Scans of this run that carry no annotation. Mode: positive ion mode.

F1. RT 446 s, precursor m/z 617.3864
tall: [617.387]
medium: [213.006	229.001	247.011	281.105]
short: [197.014	214.988	230.002	231.002	297.105]

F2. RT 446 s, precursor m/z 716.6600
tall: [171.015	270.319]
medium: [89.061	95.087	106.117	109.102	133.088	268.985	439.902	624.293]

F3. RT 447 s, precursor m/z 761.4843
tall: [761.483]
short: [225.046	693.541	695.540]

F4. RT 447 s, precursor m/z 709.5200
tall: [709.518]
medium: [691.610]
short: [379.229	379.321	455.299	641.490	691.517	692.521	692.621	693.516]

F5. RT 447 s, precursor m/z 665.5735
tall: [171.014	665.575]
medium: [153.003	155.019	172.013	311.294	391.305	643.587	644.588]
short: [392.308]

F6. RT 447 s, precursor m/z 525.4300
tall: [171.014	507.415	508.418	525.425]
medium: [89.060	155.021	271.129	439.317	509.415	510.397]

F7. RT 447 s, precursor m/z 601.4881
tall: [213.006	214.985	229.001	247.012	601.485]
medium: [197.012	198.991	230.001	233.000	561.404]

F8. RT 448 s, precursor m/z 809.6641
tall: [270.315	809.666]
medium: [271.324	747.530]
short: [168.120	230.918	430.436	439.471]

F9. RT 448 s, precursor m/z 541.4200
tall: [211.126	523.410	524.413	541.419]
medium: [171.014	175.015	200.240	212.128	379.312	525.413]

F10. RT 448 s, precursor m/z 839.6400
tall: [839.637]
short: [89.060	137.057	220.765	511.388	805.715	821.641	822.635]

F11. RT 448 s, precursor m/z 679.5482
tall: [679.548]
short: [200.237	591.341]

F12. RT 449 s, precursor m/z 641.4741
tall: [641.478]
medium: [171.014	229.001]
short: [172.017	213.009	214.986	233.000	247.016	433.298	601.484]

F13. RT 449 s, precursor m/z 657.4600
tall: [657.470]
medium: [171.014	172.016	173.013]
short: [89.061	95.087	155.021	407.307	408.311	639.556]

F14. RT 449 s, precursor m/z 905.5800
tall: [905.580]
short: [146.034	202.051	300.202	365.854	408.285	619.977]

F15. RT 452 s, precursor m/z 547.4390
tall: [209.048]
medium: [89.060	133.088	195.125	200.240	210.048	270.320	293.146	384.334	547.440]

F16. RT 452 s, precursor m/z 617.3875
tall: [229.001	617.387]
medium: [197.012	213.006	214.989	230.002	247.012	281.105	297.105]
short: [231.003]

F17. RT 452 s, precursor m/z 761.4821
tall: [761.483]
medium: [100.112	101.071]
short: [695.554]

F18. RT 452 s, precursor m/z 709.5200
tall: [709.518]
medium: [379.314	691.518	691.614	692.612]
short: [455.298	496.276	525.342	641.487	692.518]

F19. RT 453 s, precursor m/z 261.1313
tall: [261.131]
short: [90.978	107.967	171.014	189.091]

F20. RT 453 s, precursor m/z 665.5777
tall: [171.014	665.571]
medium: [153.003	155.019	391.305	496.270	497.273	553.333	643.586]
short: [644.591]

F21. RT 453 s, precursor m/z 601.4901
tall: [213.006	214.985	229.001	247.012	601.485]
medium: [197.012	198.991	230.001	232.996	281.105]

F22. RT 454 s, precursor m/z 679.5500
tall: [439.203	495.265	551.328	607.391	663.453	679.548]
medium: [383.140	496.269	608.394	664.457]

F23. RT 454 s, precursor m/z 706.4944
tall: [383.140	439.203	495.265	496.269	551.328	607.390	663.453]
medium: [552.332	608.394	664.456]

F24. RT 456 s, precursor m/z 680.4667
tall: [383.140	439.203	495.265	496.268	551.328	607.390	663.453]
medium: [552.331	608.394	664.456]

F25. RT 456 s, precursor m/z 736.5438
tall: [76.076	200.237	383.140	439.203	495.265	496.270	551.327	607.390	663.452]
medium: [75.100]

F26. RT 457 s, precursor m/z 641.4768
tall: [641.478]
medium: [171.016	229.001	601.484]
short: [155.021	172.016	173.013	213.010	214.989	433.299]

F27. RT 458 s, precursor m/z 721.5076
tall: [91.058	105.075	147.120]
medium: [75.027	77.043	93.038	133.106	200.239	217.201	506.409]

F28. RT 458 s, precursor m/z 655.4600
tall: [171.014	655.458]
medium: [81.071	95.086	153.003	155.019	172.016	407.301	637.539	638.542]

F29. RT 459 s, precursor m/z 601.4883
tall: [213.006	214.986	229.001	247.012	601.485]
medium: [197.011	198.991	230.001	232.996	267.089]

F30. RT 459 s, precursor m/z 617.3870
tall: [229.001	617.386]
medium: [197.014	213.006	214.988	230.005	231.002	247.012	281.105	297.105]

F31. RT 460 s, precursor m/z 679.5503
tall: [679.548]
medium: [383.141	439.203	495.265	551.328	607.389	663.456]
short: [496.270	552.329	608.393]

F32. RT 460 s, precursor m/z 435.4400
tall: [200.237]
medium: [201.240	270.315]

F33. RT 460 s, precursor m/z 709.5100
tall: [379.313	691.600	692.603]
medium: [90.978	200.240	321.332	380.323	641.478	642.492	693.616]

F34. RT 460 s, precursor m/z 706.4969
tall: [383.141	439.203	495.266	496.268	551.329	607.393	663.449	664.458]
medium: [552.332	608.393]

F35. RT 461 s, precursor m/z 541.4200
tall: [211.126	523.411	524.413	541.419]
medium: [90.977	135.003	200.237	212.128	228.268	525.413]

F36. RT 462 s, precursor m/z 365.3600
tall: [200.237]
medium: [201.240	268.061	309.088]

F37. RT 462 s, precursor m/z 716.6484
tall: [89.060	90.977	133.087	158.964	220.938	226.952	288.927]
medium: [80.949	270.320	308.894]

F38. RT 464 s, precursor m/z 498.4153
tall: [171.014]
medium: [153.003	155.019	172.016	173.013	239.113	391.305	475.399	476.402]
short: [223.118]

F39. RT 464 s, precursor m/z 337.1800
tall: [149.071	296.150]
medium: [148.087	150.075	200.237	213.113	254.140	290.876	295.166	297.154]

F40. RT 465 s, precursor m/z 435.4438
tall: [200.237	270.315]
medium: [201.240	271.319]
short: [124.087	313.176]

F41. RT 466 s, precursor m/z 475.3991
tall: [171.014	230.140]
medium: [89.061	124.087	153.003	155.019	172.016	239.117	391.311]
short: [232.930]

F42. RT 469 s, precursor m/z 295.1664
tall: [213.113	232.927	244.886	249.078	250.938	253.880	272.094	272.883	283.030	295.166]

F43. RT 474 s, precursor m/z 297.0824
tall: [232.927	246.885	250.938	266.998	283.030	284.030]
medium: [87.045	91.058	274.884	281.056]

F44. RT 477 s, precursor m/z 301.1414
tall: [84.961	237.909	251.890	254.888	256.888	257.086	280.103	301.141]
medium: [89.061	236.881]

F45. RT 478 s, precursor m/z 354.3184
tall: [91.058	93.037	95.016	117.073	131.089	285.010	308.899	331.302]
medium: [230.140	313.291]

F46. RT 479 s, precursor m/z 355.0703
tall: [91.058	95.016	285.009	308.899	355.069]
medium: [79.021	93.037	117.073	286.015	331.302]

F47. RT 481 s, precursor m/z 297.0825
tall: [266.999	281.051	283.030	284.030]
medium: [84.960	87.044	91.058	225.046	232.928	246.884]

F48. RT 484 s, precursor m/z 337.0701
tall: [296.156	299.063	309.857	310.864	314.877	315.891]
medium: [81.071	101.061	109.103	121.103]

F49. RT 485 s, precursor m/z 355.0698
tall: [91.058	95.016	285.009	355.070]
medium: [93.037	117.073	131.090	268.983	286.010	308.905]

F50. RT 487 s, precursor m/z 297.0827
tall: [91.058	266.999	281.056	283.030	284.030]
medium: [87.044	225.046	274.885	274.921	285.030]

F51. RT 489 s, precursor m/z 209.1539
tall: [200.918	203.938	209.153]
medium: [84.961	87.045	149.060	177.057	185.928	186.966	190.937]

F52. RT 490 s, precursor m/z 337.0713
tall: [299.062	309.857]
medium: [83.087	97.102	101.061	111.118	296.155	310.863	314.881	315.889]

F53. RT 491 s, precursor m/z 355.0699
tall: [91.058	285.009	355.069]
medium: [79.022	93.037	95.017	131.090	268.982	286.015	308.905]

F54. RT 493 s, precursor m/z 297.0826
tall: [266.999	281.056	283.030	284.031]
medium: [87.045	91.058	225.043	246.888	282.056	285.029]

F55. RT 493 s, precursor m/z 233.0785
tall: [84.961	113.965	131.974	194.944	210.951	233.082]
medium: [193.931	207.057	224.902	228.965]

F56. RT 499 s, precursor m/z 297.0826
tall: [266.998	283.030	284.030]
medium: [87.044	91.058	225.043	256.910	281.056	282.056	285.030]

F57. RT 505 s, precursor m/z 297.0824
tall: [91.058	266.999	281.051	283.030	284.030]
medium: [87.045	225.043	256.912	274.923	285.035]

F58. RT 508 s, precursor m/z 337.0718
tall: [80.977	83.087	97.102	121.913	151.984	180.961	268.224	309.858	315.890	321.327]

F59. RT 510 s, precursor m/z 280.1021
tall: [149.023	257.086]
medium: [84.960	116.966	150.027	200.919	228.913	256.908	258.088	280.101]

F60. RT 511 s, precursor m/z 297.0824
tall: [91.058	266.999	283.030	284.031]
medium: [87.045	225.043	256.912	281.056	282.055	285.032]

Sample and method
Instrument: Q Exactive
Run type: blank
Title: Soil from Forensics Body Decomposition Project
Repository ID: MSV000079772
